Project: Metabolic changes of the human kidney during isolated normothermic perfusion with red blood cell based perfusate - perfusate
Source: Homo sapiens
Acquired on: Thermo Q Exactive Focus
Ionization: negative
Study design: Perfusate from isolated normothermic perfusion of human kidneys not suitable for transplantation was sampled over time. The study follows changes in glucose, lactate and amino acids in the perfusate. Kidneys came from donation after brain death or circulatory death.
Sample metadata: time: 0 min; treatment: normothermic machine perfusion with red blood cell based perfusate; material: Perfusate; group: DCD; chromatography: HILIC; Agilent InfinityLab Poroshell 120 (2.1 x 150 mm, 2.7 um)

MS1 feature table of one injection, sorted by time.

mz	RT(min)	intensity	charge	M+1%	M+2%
113.048	3.95	2.7e5	-	-	-
129.056	3.95	2.6e5	-	-	-
134.937	3.95	4.2e4	-	-	-
114.056	3.96	7.5e4	-	-	-
119.986	3.96	4.4e4	-	-	-
155.865	3.97	4.3e4	-	-	-
193.854	3.98	6.7e4	-	-	-
360.059	4.00	3.2e4	-	-	-
105.019	4.00	3.0e4	-	-	-
172.073	4.00	1.9e5	-	-	-
407.033	4.01	6.9e4	-	-	-
211.977	4.02	1.6e5	-	-	-
148.970	4.02	3.8e4	-	-	-
110.036	4.04	5.9e4	-	-	-
133.051	4.06	1.6e5	-	-	-
117.056	4.06	2.2e5	-	-	-
112.019	4.06	7.1e4	-	-	-
179.902	4.06	5.2e4	-	-	-
134.853	4.06	4.0e4	-	-	-
105.019	4.07	4.0e4	-	-	-
112.084	4.08	6.4e4	-	-	-
158.057	4.08	4.5e4	-	-	-
181.072	4.10	7.2e4	-	-	-
105.019	4.12	3.3e4	-	-	-
144.030	4.13	5.0e4	-	-	-
121.944	4.14	1.7e5	-	-	-
177.905	4.15	7.2e4	-	-	-
201.035	4.21	1.1e5	-	-	-
112.083	4.21	3.0e4	-	-	-
174.887	4.22	5.7e4	-	-	-
92.034	4.24	5.5e4	-	-	-
124.984	4.24	4.2e4	-	-	-
153.868	4.26	5.7e4	-	-	-
186.077	4.29	3.8e4	-	-	-
157.976	4.31	4.2e4	-	-	-
329.922	4.33	2.9e4	-	-	-
331.918	4.36	3.4e4	-	-	-
191.858	4.38	1.4e5	-	-	-
332.915	4.38	5.5e4	-	-	-
214.022	4.41	3.4e4	-	-	-
330.919	4.42	1.1e5	-	-	-
226.057	4.42	7.0e4	-	-	-
81.046	4.42	6.4e4	-	-	-
189.861	4.42	1.8e5	-	-	-
316.890	4.46	4.8e4	-	-	-
204.924	4.48	3.2e4	-	-	-
127.001	4.48	1.2e5	-	-	-
214.047	4.50	4.2e4	-	-	-
304.078	4.51	3.7e4	-	-	-
123.056	4.56	2.2e5	-	-	-
85.999	4.61	9.9e4	-	-	-
127.001	4.63	1.3e5	-	-	-
99.006	4.63	4.2e4	-	-	-
192.911	4.65	4.5e4	-	-	-
137.072	4.70	5.3e4	-	-	-
163.061	4.70	5.2e4	-	-	-
201.906	4.72	4.0e4	-	-	-
176.983	4.72	3.4e4	-	-	-
195.906	4.74	1.2e5	-	-	-
223.082	4.74	2.8e5	-	-	-
140.986	4.79	6.3e4	-	-	-
89.002	4.81	4.2e4	-	-	-
332.084	4.85	5.5e4	-	-	-
89.047	4.85	3.9e4	-	-	-
357.937	4.85	3.7e4	-	-	-
220.873	4.90	3.8e4	-	-	-
89.002	4.91	5.3e4	-	-	-
147.005	4.91	4.7e4	-	-	-
172.958	4.92	4.8e4	-	-	-
183.934	4.93	5.2e4	-	-	-
218.876	4.94	1.0e5	-	-	-
210.088	4.97	1.4e5	-	-	-
201.057	4.97	4.3e4	-	-	-
196.903	4.98	3.9e4	-	-	-
216.880	5.02	1.9e5	-	-	-
89.002	5.02	7.5e4	-	-	-
147.066	5.04	1.2e5	-	-	-
115.040	5.05	1.3e5	-	-	-
89.046	5.09	9.5e4	-	-	-
89.001	5.10	1.2e5	-	-	-
89.047	5.12	1.4e5	-	-	-
89.002	5.14	1.4e5	-	-	-
92.034	5.15	3.6e4	-	-	-
89.047	5.16	1.4e5	-	-	-
89.047	5.20	1.6e5	-	-	-
145.050	5.20	4.4e4	-	-	-
92.034	5.20	3.6e4	-	-	-
89.001	5.21	1.2e5	-	-	-
319.152	5.22	4.6e4	-	-	-
257.239	5.22	4.8e4	-	-	-
175.124	5.23	7.4e4	-	-	-
89.042	5.23	3.0e4	-	-	-
92.034	5.24	4.1e4	-	-	-
89.001	5.25	1.8e5	-	-	-
89.047	5.26	2.0e5	-	-	-
92.034	5.26	4.3e4	-	-	-
89.002	5.27	2.0e5	-	-	-
216.853	5.27	1.4e5	-	-	-
192.078	5.27	4.7e4	-	-	-
71.014	5.27	4.2e4	-	-	-
349.074	5.30	1.8e5	-	-	-
89.002	5.31	2.4e5	-	-	-
134.080	5.31	4.4e4	-	-	-
162.913	5.31	3.2e4	-	-	-
161.913	5.32	2.1e5	-	-	-
89.046	5.32	2.4e5	-	-	-
92.034	5.32	3.9e4	-	-	-
118.927	5.32	3.0e4	-	-	-
191.107	5.33	5.1e4	-	-	-
145.077	5.34	1.3e5	-	-	-
248.080	5.35	3.5e4	-	-	-
89.046	5.35	2.5e5	-	-	-
89.001	5.36	2.4e5	-	-	-
188.049	5.36	6.8e4	-	-	-
150.112	5.36	3.9e4	-	-	-
346.944	5.36	4.2e4	-	-	-
71.014	5.36	3.9e4	-	-	-
89.007	5.37	5.0e4	-	-	-
213.004	5.38	1.0e5	-	-	-
115.921	5.38	9.8e4	-	-	-
185.154	5.38	3.6e4	-	-	-
255.994	5.39	3.4e4	-	-	-
71.014	5.40	4.7e4	-	-	-
150.075	5.40	4.7e4	-	-	-
187.001	5.40	4.8e4	-	-	-
183.097	5.41	5.3e4	-	-	-
217.854	5.41	3.6e4	-	-	-
92.034	5.41	3.0e4	-	-	-
162.982	5.42	6.9e4	-	-	-
71.014	5.42	5.7e4	-	-	-
161.072	5.42	4.7e4	-	-	-
162.957	5.42	3.4e4	-	-	-
118.927	5.42	3.2e4	-	-	-
211.008	5.44	4.6e4	-	-	-
205.052	5.44	6.5e4	-	-	-
152.035	5.45	5.1e4	-	-	-
167.837	5.47	1.3e5	-	-	-
377.113	5.47	7.5e4	-	-	-
188.049	5.47	7.5e4	-	-	-
292.923	5.47	4.5e4	-	-	-
207.048	5.47	3.1e4	-	-	-
118.927	5.47	3.5e4	-	-	-
378.106	5.48	4.3e4	-	-	-
387.003	5.48	3.8e4	-	-	-
71.014	5.49	6.2e4	-	-	-
89.002	5.49	2.7e5	-	-	-
221.012	5.52	9.4e4	-	-	-
488.123	5.52	3.1e4	-	-	-
194.093	5.52	5.8e4	-	-	-
105.019	5.52	4.9e4	-	-	-
289.985	5.52	4.0e4	-	-	-
204.965	5.52	3.0e4	-	-	-
125.001	5.53	1.2e5	-	-	-
258.997	5.53	4.9e4	-	-	-
91.031	5.53	4.3e4	-	-	-
275.026	5.53	3.1e4	-	-	-
148.980	5.53	1.6e5	-	-	-
116.010	5.53	6.0e4	-	-	-
186.972	5.53	6.0e4	-	-	-
134.031	5.54	4.7e4	-	-	-
89.041	5.54	4.3e4	-	-	-
156.012	5.54	3.9e4	-	-	-
217.012	5.55	1.1e5	-	-	-
148.096	5.55	1.0e5	-	-	-
92.034	5.55	4.2e4	-	-	-
89.007	5.55	5.8e4	-	-	-
180.012	5.55	3.0e4	-	-	-
186.975	5.56	6.9e4	-	-	-
187.100	5.56	3.0e4	-	-	-
131.061	5.57	4.6e4	-	-	-
89.001	5.57	2.6e5	-	-	-
149.108	5.57	2.5e5	-	-	-
239.103	5.57	5.4e4	-	-	-
253.119	5.58	8.3e4	-	-	-
235.120	5.58	6.6e4	-	-	-
287.989	5.59	7.8e4	-	-	-
71.014	5.59	6.1e4	-	-	-
231.049	5.59	3.2e4	-	-	-
172.088	5.59	1.4e5	-	-	-
270.975	5.59	7.7e4	-	-	-
114.024	5.59	6.3e4	-	-	-
224.104	5.60	3.4e4	-	-	-
222.107	5.60	3.0e4	-	-	-
150.002	5.60	3.3e4	-	-	-
271.092	5.60	3.1e4	-	-	-
214.946	5.61	1.0e5	-	-	-
171.831	5.61	8.8e4	-	-	-
188.049	5.61	8.6e4	-	-	-
925.705	5.61	6.3e4	-	-	-
192.998	5.61	5.1e4	-	-	-
126.998	5.61	4.4e4	-	-	-
174.002	5.61	2.3e5	-	-	-
92.034	5.61	3.8e4	-	-	-
135.027	5.62	1.5e5	-	-	-
188.949	5.62	1.7e5	-	-	-
434.068	5.62	3.4e4	-	-	-
270.091	5.63	1.2e5	-	-	-
276.135	5.63	5.3e4	-	-	-
237.005	5.63	4.9e4	-	-	-
180.078	5.64	6.6e4	-	-	-
243.968	5.64	6.6e4	-	-	-
181.060	5.64	5.3e4	-	-	-
173.072	5.64	4.8e4	-	-	-
392.959	5.64	4.4e4	-	-	-
159.075	5.64	9.1e4	-	-	-
158.046	5.64	3.3e4	-	-	-
174.040	5.65	6.7e4	-	-	-
373.963	5.65	3.7e4	-	-	-
251.115	5.65	7.7e4	-	-	-
71.014	5.67	6.3e4	-	-	-
212.008	5.67	2.9e4	-	-	-
282.252	5.68	4.1e4	-	-	-
333.131	5.68	3.8e4	-	-	-
190.049	5.68	3.0e4	-	-	-
152.035	5.68	6.5e4	-	-	-
373.061	5.69	8.3e4	-	-	-
156.056	5.69	3.2e4	-	-	-
89.001	5.69	1.6e5	-	-	-
188.049	5.69	8.3e4	-	-	-
278.077	5.69	8.2e4	-	-	-
179.034	5.69	4.9e4	-	-	-
313.051	5.70	8.3e4	-	-	-
315.254	5.70	4.7e4	-	-	-
228.205	5.70	4.2e4	-	-	-
92.034	5.70	3.8e4	-	-	-
186.923	5.71	4.3e4	-	-	-
146.025	5.71	6.1e4	-	-	-
279.233	5.72	1.1e5	-	-	-
169.834	5.73	1.8e5	-	-	-
172.031	5.73	6.2e4	-	-	-
151.042	5.73	5.6e4	-	-	-
89.006	5.73	5.0e4	-	-	-
174.103	5.74	3.0e4	-	-	-
92.034	5.74	4.8e4	-	-	-
89.047	5.75	2.8e5	-	-	-
297.080	5.75	5.2e4	-	-	-
241.030	5.75	3.4e4	-	-	-
71.014	5.76	6.2e4	-	-	-
92.034	5.76	4.1e4	-	-	-
173.829	5.76	3.4e4	-	-	-
89.003	5.77	8.9e4	-	-	-
89.007	5.78	6.8e4	-	-	-
209.129	5.78	3.6e4	-	-	-
89.042	5.79	4.9e4	-	-	-
89.002	5.79	2.6e5	-	-	-
71.014	5.79	7.2e4	-	-	-
381.047	5.79	3.7e4	-	-	-
167.837	5.80	1.4e5	-	-	-
89.047	5.82	2.6e5	-	-	-
89.001	5.83	2.1e5	-	-	-
186.972	5.83	3.8e4	-	-	-
188.049	5.85	4.6e4	-	-	-
155.874	5.85	3.9e4	-	-	-
105.019	5.85	3.4e4	-	-	-
187.111	5.86	2.9e4	-	-	-
186.974	5.87	4.0e4	-	-	-
89.002	5.87	2.2e5	-	-	-
129.017	5.88	9.0e4	-	-	-
92.034	5.88	3.5e4	-	-	-
126.905	5.89	4.2e4	-	-	-
157.012	5.90	9.0e4	-	-	-
186.975	5.90	3.5e4	-	-	-
89.002	5.90	2.1e5	-	-	-
89.048	5.90	1.2e5	-	-	-
152.035	5.90	6.6e4	-	-	-
92.034	5.90	4.2e4	-	-	-
133.031	5.92	1.6e5	-	-	-
89.046	5.92	9.6e4	-	-	-
151.042	5.92	4.6e4	-	-	-
92.034	5.93	3.9e4	-	-	-
89.047	5.95	2.2e5	-	-	-
160.954	5.95	9.3e4	-	-	-
140.009	5.95	3.4e4	-	-	-
164.091	5.96	5.8e4	-	-	-
89.001	5.96	1.8e5	-	-	-
92.034	5.96	3.5e4	-	-	-
89.006	5.97	3.8e4	-	-	-
148.096	5.97	1.1e5	-	-	-
89.047	6.00	1.8e5	-	-	-
89.007	6.00	3.4e4	-	-	-
285.270	6.01	3.6e4	-	-	-
89.002	6.02	1.7e5	-	-	-
132.035	6.02	4.5e4	-	-	-
183.027	6.03	3.6e4	-	-	-
89.002	6.06	1.7e5	-	-	-
89.042	6.06	3.2e4	-	-	-
89.001	6.09	1.3e5	-	-	-
92.034	6.09	4.7e4	-	-	-
89.047	6.10	1.5e5	-	-	-
89.047	6.13	1.4e5	-	-	-
171.947	6.17	3.1e4	-	-	-
89.006	6.20	3.5e4	-	-	-
221.104	6.21	2.0e5	-	-	-
238.913	6.22	3.2e4	-	-	-
89.047	6.24	1.2e5	-	-	-
92.034	6.24	4.3e4	-	-	-
367.105	6.27	4.9e4	-	-	-
195.049	6.28	3.0e4	-	-	-
92.034	6.32	5.1e4	-	-	-
89.047	6.33	9.6e4	-	-	-
89.046	6.37	1.1e5	-	-	-
92.034	6.37	4.9e4	-	-	-
89.001	6.39	9.2e4	-	-	-
89.002	6.40	1.1e5	-	-	-
89.047	6.48	8.9e4	-	-	-
89.047	6.55	8.2e4	-	-	-
96.986	6.58	9.0e4	-	-	-
245.895	6.60	1.8e5	-	-	-
127.001	6.63	1.3e5	-	-	-
201.057	6.70	4.7e4	-	-	-
89.001	6.83	6.0e4	-	-	-
207.089	6.83	3.1e4	-	-	-
89.047	6.84	6.2e4	-	-	-
176.983	6.85	3.2e4	-	-	-
89.002	6.86	6.0e4	-	-	-
89.002	6.90	5.4e4	-	-	-
89.047	7.09	4.8e4	-	-	-
89.002	7.13	4.4e4	-	-	-
554.346	7.16	4.1e4	-	-	-
231.941	7.18	3.5e4	-	-	-
89.002	7.23	3.9e4	-	-	-
151.022	7.25	3.2e4	-	-	-
89.047	7.29	3.8e4	-	-	-
140.986	7.31	7.5e4	-	-	-
276.077	7.32	1.9e5	-	-	-
163.840	7.35	1.5e5	-	-	-
297.079	7.35	5.4e4	-	-	-
382.955	7.35	5.3e4	-	-	-
304.977	7.35	4.4e4	-	-	-
248.080	7.35	3.7e4	-	-	-
143.991	7.36	4.0e4	-	-	-
165.837	7.37	1.4e5	-	-	-
457.137	7.41	5.5e4	-	-	-
89.047	7.42	3.3e4	-	-	-
373.061	7.45	7.4e4	-	-	-
116.972	7.46	4.9e4	-	-	-
284.117	7.47	3.5e4	-	-	-
319.006	7.48	7.9e4	-	-	-
282.033	7.49	5.5e4	-	-	-
71.014	7.52	2.0e5	-	-	-
105.019	7.52	7.3e4	-	-	-
192.856	7.53	5.1e4	-	-	-
71.014	7.54	2.0e5	-	-	-
224.074	7.55	1.1e5	-	-	-
219.034	7.55	3.7e4	-	-	-
217.878	7.55	3.5e4	-	-	-
332.084	7.56	1.1e5	1	13	-
276.987	7.58	5.3e4	-	-	-
283.030	7.59	2.1e5	-	-	-
190.859	7.59	6.9e4	-	-	-
71.014	7.60	2.4e5	-	-	-
463.093	7.60	6.5e4	-	-	-
226.065	7.61	5.6e4	-	-	-
244.056	7.62	7.0e4	-	-	-
473.094	7.62	4.2e4	-	-	-
346.025	7.62	7.3e4	-	-	-
153.017	7.62	7.0e4	-	-	-
107.016	7.63	4.0e4	-	-	-
448.131	7.63	3.4e4	-	-	-
127.001	7.65	2.3e5	-	-	-
286.025	7.65	4.0e4	-	-	-
366.109	7.65	2.4e5	-	-	-
374.149	7.66	8.9e4	-	-	-
104.021	7.66	4.2e4	-	-	-
381.101	7.68	4.0e4	-	-	-
119.070	7.68	3.2e4	-	-	-
218.033	7.69	1.5e5	-	-	-
71.014	7.73	2.6e5	-	-	-
264.072	7.73	2.0e5	-	-	-
360.122	7.73	8.3e4	1	22	-
232.105	7.73	3.9e4	-	-	-
129.019	7.74	3.2e4	-	-	-
71.014	7.76	2.6e5	-	-	-
547.169	7.76	3.8e4	-	-	-
105.017	7.79	8.7e4	-	-	-
117.019	7.79	6.8e4	-	-	-
105.989	7.80	4.0e4	-	-	-
125.024	7.81	5.6e4	-	-	-
214.047	7.81	4.7e4	-	-	-
168.089	7.81	3.3e4	-	-	-
243.055	7.82	2.5e5	-	-	-
241.082	7.82	1.0e5	-	-	-
366.163	7.82	6.1e4	-	-	-
267.072	7.82	4.5e4	-	-	-
276.131	7.82	3.3e4	-	-	-
249.095	7.82	1.8e5	1	9	-
205.052	7.82	8.8e4	-	-	-
162.049	7.82	8.3e4	-	-	-
376.164	7.83	1.4e5	-	-	-
181.136	7.84	6.6e4	-	-	-
125.900	7.86	3.0e4	-	-	-
119.001	7.86	3.0e4	-	-	-
286.047	7.86	3.1e4	-	-	-
321.080	7.87	1.4e5	-	-	-
247.124	7.87	4.2e4	-	-	-
71.014	7.87	2.8e5	-	-	-
181.005	7.87	7.0e4	-	-	-
559.186	7.87	3.2e4	-	-	-
185.093	7.88	6.7e4	-	-	-
261.059	7.89	6.7e4	-	-	-
